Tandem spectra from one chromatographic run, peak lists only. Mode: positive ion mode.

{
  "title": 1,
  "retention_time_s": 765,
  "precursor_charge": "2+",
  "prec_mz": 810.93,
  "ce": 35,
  "peaks": [[308.30, 6], [555.45, 3], [666.11, 31], [666.93, 6], [680.11, 80], [681.05, 20], [714.86, 3], [722.58, 22], [723.43, 8], [727.66, 6], [736.48, 100], [737.10, 74], [738.16, 7], [787.98, 12], [788.64, 13], [789.39, 5], [793.37, 11], [794.23, 6], [994.60, 8], [995.59, 3], [1065.55, 11], [1066.57, 5], [1164.63, 29], [1165.57, 17], [1166.46, 7], [1221.63, 15], [1222.57, 10], [1358.70, 3]]
}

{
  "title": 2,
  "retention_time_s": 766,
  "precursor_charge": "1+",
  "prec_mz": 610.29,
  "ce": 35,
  "peaks": [[174.20, 3], [195.19, 21], [224.02, 2], [236.06, 8], [354.29, 2], [365.17, 11], [366.24, 5], [368.33, 10], [380.15, 2], [395.42, 5], [396.62, 8], [397.28, 100], [398.37, 23], [399.34, 2], [404.35, 3], [413.34, 3], [434.32, 3], [436.11, 14], [437.26, 4], [448.33, 91], [449.40, 22], [450.24, 4], [545.08, 3], [577.33, 23], [578.41, 8], [579.34, 2], [591.53, 4], [592.44, 4]]
}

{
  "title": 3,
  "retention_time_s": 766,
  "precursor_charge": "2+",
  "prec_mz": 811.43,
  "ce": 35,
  "peaks": [[308.35, 2], [421.37, 2], [439.39, 2], [456.41, 2], [665.99, 15], [667.03, 4], [671.18, 2], [680.11, 52], [681.11, 13], [722.69, 18], [723.57, 4], [727.99, 4], [728.71, 3], [736.66, 100], [737.63, 18], [787.98, 17], [789.03, 4], [793.22, 6], [794.52, 2], [994.51, 5], [1065.51, 5], [1066.58, 5], [1067.52, 2], [1164.61, 15], [1165.61, 13], [1166.72, 4], [1221.71, 8], [1222.66, 7]]
}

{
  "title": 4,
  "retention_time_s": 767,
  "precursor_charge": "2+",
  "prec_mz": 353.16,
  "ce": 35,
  "peaks": [[132.07, 1], [159.26, 2], [170.11, 4], [316.15, 2], [327.29, 1], [330.93, 1], [335.95, 24], [336.84, 7], [344.81, 100], [345.84, 1], [390.27, 3], [391.22, 1], [519.31, 4], [574.48, 2]]
}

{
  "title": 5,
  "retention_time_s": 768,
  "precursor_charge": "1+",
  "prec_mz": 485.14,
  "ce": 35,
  "peaks": [[146.10, 13], [305.02, 9], [323.09, 100]]
}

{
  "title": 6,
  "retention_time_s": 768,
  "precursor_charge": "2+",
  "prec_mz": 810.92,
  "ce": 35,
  "peaks": [[308.35, 3], [456.29, 2], [658.07, 2], [666.11, 18], [667.08, 2], [680.10, 63], [681.10, 11], [682.05, 2], [722.63, 14], [723.40, 2], [727.73, 6], [728.50, 2], [729.22, 2], [736.66, 100], [737.57, 16], [788.03, 13], [788.85, 4], [793.33, 8], [794.20, 4], [994.49, 6], [995.56, 2], [1065.60, 8], [1066.60, 5], [1164.51, 17], [1165.60, 10], [1166.66, 4], [1221.58, 8], [1222.56, 4]]
}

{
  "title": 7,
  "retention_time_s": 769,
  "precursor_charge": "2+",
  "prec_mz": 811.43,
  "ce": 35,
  "peaks": [[308.31, 3], [666.14, 12], [667.00, 3], [680.08, 49], [681.05, 14], [722.65, 15], [723.61, 4], [727.74, 6], [728.67, 2], [736.69, 100], [737.62, 23], [738.50, 2], [787.85, 10], [788.65, 12], [789.50, 2], [793.22, 6], [794.00, 6], [795.40, 2], [994.72, 4], [995.62, 2], [1065.49, 7], [1066.52, 5], [1164.59, 17], [1165.68, 9], [1166.74, 3], [1221.62, 7], [1222.61, 3], [1223.63, 2]]
}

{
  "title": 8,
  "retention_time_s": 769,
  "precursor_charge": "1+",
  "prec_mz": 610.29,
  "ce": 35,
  "peaks": [[192.25, 2], [195.12, 19], [224.24, 3], [236.32, 8], [336.25, 2], [337.33, 3], [365.19, 15], [366.33, 3], [368.26, 15], [369.41, 3], [395.33, 3], [396.42, 10], [397.23, 99], [398.24, 25], [399.29, 4], [404.17, 2], [413.38, 2], [434.32, 3], [436.13, 16], [437.22, 4], [448.30, 100], [449.31, 25], [450.23, 3], [577.30, 23], [578.33, 10], [579.47, 2], [592.33, 6], [593.31, 2]]
}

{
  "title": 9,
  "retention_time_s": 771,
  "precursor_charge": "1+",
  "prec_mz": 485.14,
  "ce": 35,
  "peaks": [[146.06, 13], [304.97, 7], [323.09, 100]]
}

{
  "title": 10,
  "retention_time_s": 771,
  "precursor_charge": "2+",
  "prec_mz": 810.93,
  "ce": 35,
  "peaks": [[308.28, 2], [439.29, 2], [456.46, 3], [611.80, 2], [666.14, 13], [667.10, 3], [680.10, 47], [681.08, 13], [722.65, 12], [723.65, 5], [727.72, 5], [735.76, 2], [736.67, 100], [737.63, 24], [780.48, 2], [788.15, 18], [788.87, 2], [792.89, 2], [793.66, 4], [994.56, 4], [1065.56, 7], [1066.56, 3], [1164.57, 18], [1165.56, 10], [1166.53, 5], [1221.63, 7], [1222.60, 5], [1223.65, 3]]
}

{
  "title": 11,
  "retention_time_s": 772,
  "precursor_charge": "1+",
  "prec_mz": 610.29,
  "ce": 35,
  "peaks": [[174.22, 1], [195.11, 15], [196.11, 2], [224.24, 1], [236.18, 9], [348.30, 2], [365.36, 9], [366.33, 5], [368.16, 13], [369.37, 2], [380.25, 3], [395.23, 5], [397.24, 100], [398.32, 20], [399.35, 3], [404.35, 1], [434.29, 2], [436.22, 12], [437.22, 3], [448.26, 94], [449.30, 20], [450.38, 3], [560.35, 2], [577.34, 23], [578.39, 7], [579.29, 1], [592.28, 4], [593.31, 3]]
}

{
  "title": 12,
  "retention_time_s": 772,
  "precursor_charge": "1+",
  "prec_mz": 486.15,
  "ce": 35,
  "peaks": [[146.07, 9], [147.20, 1], [305.01, 5], [323.07, 100], [324.14, 13]]
}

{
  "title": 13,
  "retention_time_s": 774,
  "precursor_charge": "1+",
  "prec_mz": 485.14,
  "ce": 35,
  "peaks": [[146.08, 13], [304.98, 7], [323.05, 100]]
}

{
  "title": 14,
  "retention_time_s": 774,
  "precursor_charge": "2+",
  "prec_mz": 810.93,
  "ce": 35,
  "peaks": [[308.25, 3], [478.40, 2], [666.12, 23], [667.07, 5], [671.45, 3], [680.08, 62], [681.03, 17], [722.37, 9], [723.18, 10], [727.43, 4], [728.20, 5], [736.58, 100], [737.53, 19], [780.41, 2], [788.08, 18], [788.92, 8], [793.19, 7], [794.32, 3], [994.59, 4], [995.57, 3], [1065.50, 10], [1066.59, 4], [1136.58, 3], [1164.59, 20], [1165.53, 11], [1166.67, 2], [1221.56, 8], [1222.70, 9]]
}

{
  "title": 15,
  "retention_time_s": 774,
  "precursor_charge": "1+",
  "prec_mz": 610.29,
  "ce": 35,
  "peaks": [[174.19, 4], [192.25, 2], [195.09, 16], [224.18, 3], [236.21, 6], [336.31, 2], [365.19, 10], [366.15, 4], [368.33, 12], [369.26, 2], [381.30, 2], [395.32, 5], [396.59, 10], [397.30, 100], [398.30, 25], [399.39, 3], [404.21, 2], [413.20, 2], [434.24, 2], [436.25, 12], [437.31, 3], [448.29, 100], [449.27, 24], [450.36, 5], [577.28, 23], [578.32, 10], [592.38, 4], [593.37, 2]]
}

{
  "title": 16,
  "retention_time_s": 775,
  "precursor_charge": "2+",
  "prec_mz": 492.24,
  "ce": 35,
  "peaks": [[212.22, 5], [213.19, 8], [230.19, 69], [231.04, 8], [242.18, 5], [249.24, 11], [355.37, 7], [373.34, 14], [375.02, 10], [435.31, 20], [470.49, 19], [471.43, 10], [475.26, 15], [475.90, 7], [611.34, 6], [707.55, 7], [724.37, 31], [725.40, 11], [736.47, 13], [737.40, 15], [738.38, 8], [754.40, 100], [755.44, 36], [756.44, 13], [838.34, 7], [855.44, 54], [856.51, 19], [857.48, 6]]
}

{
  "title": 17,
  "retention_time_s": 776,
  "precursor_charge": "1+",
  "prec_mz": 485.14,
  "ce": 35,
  "peaks": [[146.07, 14], [305.04, 7], [323.06, 100]]
}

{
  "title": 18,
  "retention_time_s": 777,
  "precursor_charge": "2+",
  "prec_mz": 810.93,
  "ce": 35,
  "peaks": [[308.40, 3], [439.34, 2], [666.11, 17], [667.12, 3], [671.33, 2], [679.84, 31], [680.64, 40], [681.59, 5], [722.42, 8], [723.12, 9], [727.35, 4], [728.25, 3], [736.64, 100], [737.58, 21], [780.44, 2], [788.18, 17], [789.10, 3], [793.23, 6], [793.91, 4], [994.69, 3], [1065.54, 8], [1066.49, 5], [1067.68, 2], [1164.62, 17], [1165.55, 10], [1166.51, 3], [1221.68, 8], [1222.68, 8]]
}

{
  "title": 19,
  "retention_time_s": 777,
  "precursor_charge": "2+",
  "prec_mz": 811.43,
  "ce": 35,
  "peaks": [[308.19, 4], [439.23, 3], [538.42, 4], [666.10, 26], [666.95, 6], [680.03, 87], [681.02, 20], [713.70, 3], [722.70, 22], [723.63, 7], [727.78, 14], [736.37, 100], [737.10, 85], [738.02, 9], [788.12, 27], [788.98, 7], [792.86, 6], [793.67, 11], [794.69, 4], [994.57, 8], [1065.43, 15], [1066.55, 9], [1164.58, 31], [1165.58, 15], [1166.58, 8], [1181.90, 3], [1221.63, 15], [1222.70, 10]]
}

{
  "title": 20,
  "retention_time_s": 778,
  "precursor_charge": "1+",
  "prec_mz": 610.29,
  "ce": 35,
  "peaks": [[174.20, 3], [195.16, 14], [196.24, 2], [224.21, 3], [236.17, 9], [336.28, 2], [348.30, 2], [364.58, 2], [365.30, 11], [366.43, 3], [368.27, 12], [369.31, 3], [381.43, 2], [395.30, 4], [397.21, 100], [398.29, 23], [399.34, 3], [413.42, 2], [434.34, 2], [436.30, 10], [437.27, 2], [448.24, 92], [449.29, 23], [450.25, 2], [577.29, 22], [578.29, 9], [591.39, 3], [592.35, 3]]
}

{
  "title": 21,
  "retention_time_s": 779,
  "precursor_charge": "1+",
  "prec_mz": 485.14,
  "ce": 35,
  "peaks": [[146.09, 13], [304.98, 6], [323.14, 100]]
}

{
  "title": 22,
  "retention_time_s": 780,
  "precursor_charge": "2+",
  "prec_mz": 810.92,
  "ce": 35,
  "peaks": [[308.28, 3], [421.26, 3], [555.37, 3], [665.81, 6], [666.53, 9], [671.08, 2], [679.82, 35], [680.57, 40], [722.38, 9], [723.16, 13], [727.45, 6], [728.30, 5], [736.63, 100], [737.59, 16], [788.10, 19], [788.96, 3], [792.93, 3], [793.66, 7], [994.51, 4], [995.44, 3], [1065.50, 10], [1066.56, 5], [1164.63, 20], [1165.54, 11], [1166.63, 5], [1221.57, 9], [1222.67, 5], [1223.71, 2]]
}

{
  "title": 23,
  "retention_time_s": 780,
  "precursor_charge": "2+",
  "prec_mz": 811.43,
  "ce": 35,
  "peaks": [[308.31, 3], [456.35, 3], [626.30, 2], [658.12, 3], [665.86, 9], [666.60, 9], [680.08, 52], [681.05, 10], [722.75, 20], [723.68, 3], [727.72, 5], [736.61, 100], [737.60, 19], [780.56, 2], [788.15, 16], [789.08, 3], [792.81, 3], [793.63, 7], [994.58, 5], [995.58, 2], [1065.49, 8], [1066.53, 4], [1164.57, 19], [1165.64, 11], [1166.66, 5], [1221.56, 8], [1222.55, 4], [1223.62, 3]]
}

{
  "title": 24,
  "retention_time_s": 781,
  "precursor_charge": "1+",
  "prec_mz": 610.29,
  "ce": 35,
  "peaks": [[174.16, 3], [195.07, 14], [196.17, 3], [224.28, 2], [236.18, 8], [334.25, 2], [348.32, 2], [365.23, 13], [366.35, 5], [368.23, 11], [369.38, 3], [380.15, 2], [395.43, 3], [397.22, 100], [398.35, 25], [399.37, 3], [413.33, 2], [434.35, 3], [436.10, 15], [437.31, 3], [448.29, 92], [449.26, 21], [450.27, 3], [577.32, 21], [578.43, 7], [591.33, 3], [592.26, 3], [593.37, 4]]
}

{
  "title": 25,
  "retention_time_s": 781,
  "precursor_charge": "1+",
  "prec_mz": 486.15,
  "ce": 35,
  "peaks": [[146.16, 9], [305.01, 6], [323.08, 100], [324.21, 11]]
}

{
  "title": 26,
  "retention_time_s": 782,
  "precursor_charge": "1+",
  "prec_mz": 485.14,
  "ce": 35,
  "peaks": [[146.09, 15], [305.12, 7], [323.09, 100]]
}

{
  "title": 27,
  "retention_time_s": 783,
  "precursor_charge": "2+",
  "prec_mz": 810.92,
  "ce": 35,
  "peaks": [[308.42, 5], [456.24, 4], [666.17, 27], [667.11, 8], [671.62, 5], [679.86, 49], [680.52, 67], [681.61, 6], [722.42, 15], [723.13, 10], [727.75, 10], [728.64, 5], [736.38, 94], [737.10, 100], [738.16, 8], [787.94, 12], [788.59, 16], [792.74, 5], [793.72, 22], [994.53, 10], [1065.67, 15], [1066.69, 8], [1164.64, 25], [1165.64, 20], [1166.52, 5], [1221.61, 13], [1222.68, 7], [1223.60, 6]]
}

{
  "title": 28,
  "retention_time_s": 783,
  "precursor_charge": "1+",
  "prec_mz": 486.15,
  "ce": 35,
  "peaks": [[146.13, 10], [147.19, 1], [305.02, 6], [323.07, 100], [324.11, 10]]
}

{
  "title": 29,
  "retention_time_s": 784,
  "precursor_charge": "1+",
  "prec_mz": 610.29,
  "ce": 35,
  "peaks": [[174.16, 2], [192.27, 2], [195.15, 13], [196.17, 2], [224.17, 3], [236.14, 8], [337.22, 2], [365.23, 12], [366.18, 5], [367.48, 2], [368.35, 8], [381.24, 2], [395.26, 3], [396.69, 14], [397.34, 83], [398.29, 28], [399.31, 2], [413.40, 3], [434.16, 3], [436.20, 15], [437.23, 3], [448.25, 100], [449.29, 27], [450.38, 5], [577.24, 22], [578.31, 10], [579.33, 2], [592.33, 5]]
}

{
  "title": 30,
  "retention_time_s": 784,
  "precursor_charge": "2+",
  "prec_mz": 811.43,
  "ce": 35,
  "peaks": [[308.22, 6], [538.44, 3], [666.11, 27], [667.13, 4], [672.26, 4], [679.82, 61], [680.62, 53], [681.57, 7], [713.92, 6], [722.65, 28], [723.50, 4], [727.80, 9], [736.36, 100], [737.10, 99], [738.02, 13], [788.13, 26], [789.14, 6], [793.24, 14], [794.05, 7], [994.58, 4], [995.50, 3], [1065.67, 14], [1066.72, 5], [1164.57, 23], [1165.65, 16], [1221.63, 15], [1222.62, 8], [1223.76, 4]]
}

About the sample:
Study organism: Glycine max
Acquired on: LTQ-FT (Thermo Fisher Scientific)
This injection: organism: Glycine max; tissue: green seed; cultivar: Kamogawashichiri
Dataset: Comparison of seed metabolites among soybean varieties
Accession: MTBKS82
